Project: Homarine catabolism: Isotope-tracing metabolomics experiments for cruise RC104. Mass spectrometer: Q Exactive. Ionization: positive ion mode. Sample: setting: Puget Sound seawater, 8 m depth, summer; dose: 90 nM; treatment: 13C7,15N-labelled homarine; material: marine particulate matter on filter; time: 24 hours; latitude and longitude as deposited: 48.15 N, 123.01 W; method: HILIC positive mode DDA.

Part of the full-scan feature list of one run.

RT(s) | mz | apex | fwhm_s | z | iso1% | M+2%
131 | 297.126 | 1.9e4 | 13 | - | - | -
131 | 191.139 | 1.7e4 | 13 | - | - | -
131 | 332.206 | 1.6e4 | 30 | - | - | -
131 | 155.118 | 1.4e4 | 16 | - | - | -
131 | 141.139 | 1.1e4 | 7 | - | - | -
131 | 354.191 | 8.7e3 | 13 | - | - | -
133 | 282.154 | 3.5e4 | 23 | - | - | -
133 | 340.259 | 2.9e4 | 19 | - | - | -
133 | 187.144 | 1.8e4 | 34 | - | - | -
133 | 147.113 | 1.3e4 | 12 | - | - | -
133 | 153.102 | 1.0e4 | 14 | - | - | -
133 | 244.118 | 1.0e4 | 19 | - | - | -
134 | 300.165 | 5.6e4 | 14 | - | - | -
134 | 422.202 | 2.5e4 | 17 | - | - | -
134 | 230.175 | 2.4e4 | 10 | - | - | -
134 | 306.191 | 2.1e4 | 28 | - | - | -
134 | 352.165 | 2.1e4 | 12 | - | - | -
134 | 141.066 | 1.0e4 | 9 | - | - | -
134 | 104.037 | 1.0e4 | 10 | - | - | -
134 | 220.170 | 9.3e3 | 10 | - | - | -
136 | 253.152 | 3.4e4 | 13 | - | - | -
136 | 394.171 | 2.8e4 | 16 | - | - | -
136 | 283.138 | 1.9e4 | 12 | - | - | -
136 | 208.170 | 1.8e4 | 31 | - | - | -
136 | 213.146 | 1.2e4 | 16 | - | - | -
136 | 243.123 | 1.2e4 | 19 | - | - | -
136 | 401.236 | 1.1e4 | 14 | - | - | -
137 | 386.253 | 6.7e4 | 30 | 1 | 22 | -
137 | 320.243 | 3.8e4 | 10 | - | - | -
137 | 232.167 | 2.7e4 | 13 | - | - | -
137 | 342.191 | 1.3e4 | 20 | - | - | -
137 | 159.149 | 1.2e4 | 15 | - | - | -
139 | 289.128 | 7.0e4 | 9 | - | - | -
139 | 332.218 | 6.2e4 | 12 | 1 | 21 | -
139 | 124.076 | 4.4e4 | 27 | - | - | -
139 | 348.274 | 4.3e4 | 9 | - | - | -
139 | 346.259 | 3.7e4 | 10 | - | - | -
139 | 318.227 | 3.6e4 | 9 | - | - | -
139 | 318.181 | 3.3e4 | 13 | - | - | -
139 | 126.055 | 3.0e4 | 24 | - | - | -
